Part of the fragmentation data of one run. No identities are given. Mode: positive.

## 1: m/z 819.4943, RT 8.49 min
133.085 3
259.178 3
267.168 4
270.977 3
277.213 4
305.169 4
365.157 4
437.177 4
817.522 3
819.498 100

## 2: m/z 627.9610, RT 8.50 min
175.073 13
175.129 41
233.173 31
291.219 29
295.235 15
325.196 100
338.102 18
395.370 13
445.301 12
449.199 13

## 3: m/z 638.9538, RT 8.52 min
117.091 36
157.121 14
175.133 43
233.171 29
291.224 20
325.197 84
337.103 100
389.249 16
447.291 26
637.313 21

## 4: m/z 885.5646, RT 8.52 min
90.065 4
133.080 4
382.038 4
508.266 5
548.312 4
573.309 5
601.305 17
602.317 4
864.583 9
885.566 100

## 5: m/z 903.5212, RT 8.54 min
601.310 100
602.311 32
603.317 5
901.548 4

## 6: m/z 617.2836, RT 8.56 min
117.090 10
125.000 12
125.087 8
133.093 8
177.088 9
201.162 7
365.109 7
443.325 7
615.417 30
617.282 100

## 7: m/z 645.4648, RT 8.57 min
89.058 23
133.085 100
141.161 16
175.097 27
177.115 26
221.134 29
233.028 18
642.430 25
643.378 18
645.455 20

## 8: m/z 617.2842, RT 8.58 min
269.131 6
275.087 7
337.104 9
385.713 7
431.089 7
459.275 7
561.242 7
614.424 14
615.437 31
617.285 100

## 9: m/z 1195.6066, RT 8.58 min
601.308 18
602.312 7
615.286 4
617.285 100
618.292 33
619.292 20

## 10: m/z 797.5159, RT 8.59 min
337.104 37
338.109 9
481.274 100
482.280 37
483.285 7
483.381 10
484.377 8
797.519 42

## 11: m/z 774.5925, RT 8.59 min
133.087 95
149.056 36
177.111 100
184.072 82
299.292 39
337.102 38
365.131 44
635.369 47
739.314 34
757.570 44

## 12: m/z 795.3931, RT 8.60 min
275.088 5
337.105 52
338.104 7
479.256 9
480.260 6
481.274 100
482.278 29
483.387 8
775.528 8
776.539 6

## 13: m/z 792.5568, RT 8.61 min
273.245 10
337.102 68
479.260 39
480.270 11
481.276 100
482.275 17
775.533 41
776.529 8
789.503 8
792.549 8

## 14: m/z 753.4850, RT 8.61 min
178.110 5
323.101 7
337.108 13
357.262 6
365.135 6
401.293 18
445.304 9
563.368 5
751.477 8
753.488 100

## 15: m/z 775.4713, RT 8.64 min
184.075 8
301.089 6
337.105 7
365.133 8
435.213 7
541.299 6
771.449 7
772.462 5
773.485 9
775.470 100

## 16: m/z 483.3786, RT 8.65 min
95.121 7
142.086 7
161.059 7
165.053 9
369.302 7
480.279 8
481.277 47
481.360 18
481.573 7
483.379 100

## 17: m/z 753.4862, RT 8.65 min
133.087 10
274.237 6
337.094 16
338.109 8
401.291 10
402.291 7
435.215 10
436.218 8
570.484 8
753.485 100

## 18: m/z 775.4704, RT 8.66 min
184.071 6
277.231 4
283.179 5
300.286 5
365.134 20
435.213 10
771.488 5
773.445 5
773.543 5
775.469 100

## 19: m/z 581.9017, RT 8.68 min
133.085 25
180.989 49
198.998 20
235.000 26
237.053 22
245.101 28
262.993 100
319.058 32
393.127 19
449.192 29

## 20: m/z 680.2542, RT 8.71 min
337.103 51
338.106 13
365.133 100
366.134 26

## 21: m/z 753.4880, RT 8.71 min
117.092 6
133.088 9
323.083 11
337.107 10
338.107 10
357.255 6
401.281 13
436.214 9
445.311 8
753.489 100

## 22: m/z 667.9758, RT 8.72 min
117.092 95
175.133 100
233.174 54
291.217 16
325.197 55
365.135 100
366.143 18
389.253 20
665.433 40
666.436 22

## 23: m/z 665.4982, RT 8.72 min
117.090 43
157.120 21
175.132 75
186.120 25
233.175 100
291.214 40
325.198 60
365.137 76
407.298 26
447.303 21

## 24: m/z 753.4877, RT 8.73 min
177.114 5
193.088 6
277.222 7
321.816 5
323.094 5
337.103 9
359.214 5
365.134 15
437.295 5
753.488 100

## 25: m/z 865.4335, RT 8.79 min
551.317 100
552.322 29
553.324 7
863.524 17

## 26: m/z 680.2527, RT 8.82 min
337.103 38
338.107 9
365.134 100
366.137 17

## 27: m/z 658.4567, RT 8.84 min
115.075 2
133.087 3
141.165 3
185.188 3
231.062 3
262.100 3
310.287 3
337.111 4
655.460 3
658.457 100

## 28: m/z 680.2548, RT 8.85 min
337.105 51
338.104 11
365.134 100
366.138 19

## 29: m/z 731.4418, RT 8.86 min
133.097 5
177.117 6
195.128 4
295.005 4
297.277 5
387.248 5
685.425 4
728.483 4
729.457 10
731.444 100

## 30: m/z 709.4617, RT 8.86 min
279.059 6
337.096 10
357.255 10
365.134 100
366.138 30
367.139 7
706.382 9
707.392 8
707.422 8
709.460 78

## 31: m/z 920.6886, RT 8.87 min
89.060 34
113.134 30
133.085 81
177.111 78
309.279 26
313.318 27
609.316 26
903.651 25
917.596 29
920.682 100

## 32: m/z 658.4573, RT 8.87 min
109.101 22
115.076 48
326.028 29
333.191 16
337.094 29
601.264 20
643.461 16
644.450 25
655.411 17
658.456 100

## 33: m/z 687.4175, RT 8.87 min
117.089 4
131.086 3
133.084 6
251.168 4
273.251 3
301.198 3
355.218 3
481.371 3
685.444 5
687.415 100

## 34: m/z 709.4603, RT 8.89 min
227.123 13
279.053 11
357.258 30
365.135 82
366.133 16
401.283 11
437.222 10
707.410 21
707.463 13
709.461 100

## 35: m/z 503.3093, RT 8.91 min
213.110 16
243.040 32
271.103 12
373.172 30
374.171 20
429.235 53
430.232 14
500.374 13
501.355 13
503.308 100

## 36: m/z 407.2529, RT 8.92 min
116.982 6
118.990 6
122.011 6
137.000 80
146.983 14
147.113 6
164.994 100
217.202 6
283.259 23
330.072 7

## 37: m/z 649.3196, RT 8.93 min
267.009 5
285.022 6
309.277 21
313.015 5
337.103 100
338.103 18
447.191 6
593.253 8
595.278 5
649.323 34

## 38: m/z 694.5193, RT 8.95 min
117.090 47
175.133 100
233.175 67
291.216 26
309.271 16
349.256 16
367.268 19
407.297 18
505.330 16
563.374 14

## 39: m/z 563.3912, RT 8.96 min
165.092 16
207.100 26
207.134 74
249.146 18
251.125 17
261.105 12
309.277 100
310.283 24
411.361 16
563.397 11

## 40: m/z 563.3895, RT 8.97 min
165.086 14
207.098 44
207.134 100
208.137 10
251.124 26
267.156 16
309.277 57
310.281 10
337.226 10
563.397 10

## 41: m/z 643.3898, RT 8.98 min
239.021 5
248.998 7
264.992 8
267.013 14
285.023 6
295.007 8
297.273 6
311.006 6
313.021 21
643.390 100

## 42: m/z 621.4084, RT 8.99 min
239.022 21
285.027 16
295.083 17
313.235 24
357.258 37
358.256 16
551.314 16
619.423 24
619.466 15
621.406 100

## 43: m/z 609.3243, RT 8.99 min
309.277 100
310.286 17
327.226 60
328.232 16
395.365 28
396.371 18
413.384 17
479.263 17
553.261 29
609.323 99

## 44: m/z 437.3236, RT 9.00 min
105.031 9
109.104 10
135.117 8
155.085 9
161.097 9
177.167 10
180.983 8
197.013 10
286.991 8
437.322 100

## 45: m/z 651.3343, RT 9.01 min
309.275 7
337.103 100
338.104 16
595.274 5
651.330 20

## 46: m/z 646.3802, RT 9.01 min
149.058 15
223.021 18
267.014 42
285.024 19
295.015 23
311.000 17
313.020 66
337.103 25
643.391 100
644.393 76

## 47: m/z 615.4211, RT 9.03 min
152.115 5
237.007 4
255.011 5
309.281 5
319.116 5
323.146 6
351.141 6
459.274 5
613.436 18
615.420 100

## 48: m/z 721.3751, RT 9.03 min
171.102 8
249.111 5
321.056 5
365.134 5
533.309 7
534.320 5
665.314 11
702.500 6
719.456 7
721.378 100

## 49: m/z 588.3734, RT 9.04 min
165.017 7
190.996 14
209.007 57
210.013 6
227.019 6
237.002 100
238.006 12
255.012 55
256.016 6
311.075 12

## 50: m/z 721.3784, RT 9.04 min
121.062 5
169.027 5
338.097 5
393.121 4
533.308 7
665.324 10
718.504 4
719.434 7
719.511 7
721.377 100

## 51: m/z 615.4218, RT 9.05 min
239.024 11
248.988 11
267.008 17
273.025 15
285.021 21
337.103 36
427.354 20
551.315 17
613.413 44
615.427 100

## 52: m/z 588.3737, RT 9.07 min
165.019 11
190.993 15
209.006 66
219.062 7
237.002 100
255.013 57
311.075 14
357.260 7
393.356 7
403.280 9

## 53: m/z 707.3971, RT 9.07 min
337.106 35
365.134 100
366.142 14
528.428 7
651.329 8
652.339 12
705.378 71
705.445 10
705.506 11
707.395 87

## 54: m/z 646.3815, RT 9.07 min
249.002 15
267.014 100
285.023 25
313.019 30
337.099 25
365.134 25
397.151 21
643.389 88
643.482 16
644.399 49

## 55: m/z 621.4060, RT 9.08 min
211.024 23
239.017 21
257.031 21
313.234 30
337.104 100
338.103 33
393.196 19
551.314 18
567.274 22
621.403 85

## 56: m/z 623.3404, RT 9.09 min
135.116 9
209.147 8
337.105 12
338.107 11
349.171 12
481.246 9
550.268 8
552.340 8
621.413 100
623.342 67

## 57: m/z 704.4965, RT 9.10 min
117.091 14
233.174 20
351.070 22
365.136 100
369.084 14
377.332 11
425.145 10
555.277 13
687.483 14
701.431 23

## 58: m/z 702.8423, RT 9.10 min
351.074 82
365.137 100
367.070 75
377.321 48
425.135 60
479.185 49
687.477 82
699.441 52
699.478 46
700.483 73

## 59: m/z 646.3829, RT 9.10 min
239.014 13
264.999 24
267.012 25
313.019 24
321.096 12
337.100 22
643.390 100
643.468 38
644.401 58
644.482 13

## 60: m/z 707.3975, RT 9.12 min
177.109 5
317.001 8
337.105 11
365.134 100
366.144 8
506.337 7
571.389 9
651.331 7
705.381 62
707.395 78

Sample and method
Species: Homo sapiens
Mass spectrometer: maXis
Study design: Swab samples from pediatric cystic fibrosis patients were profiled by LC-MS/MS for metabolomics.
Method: maXis LC-MS/MS
Clinical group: pediatric cystic fibrosis
Dataset: Pediatric CF samples
Repository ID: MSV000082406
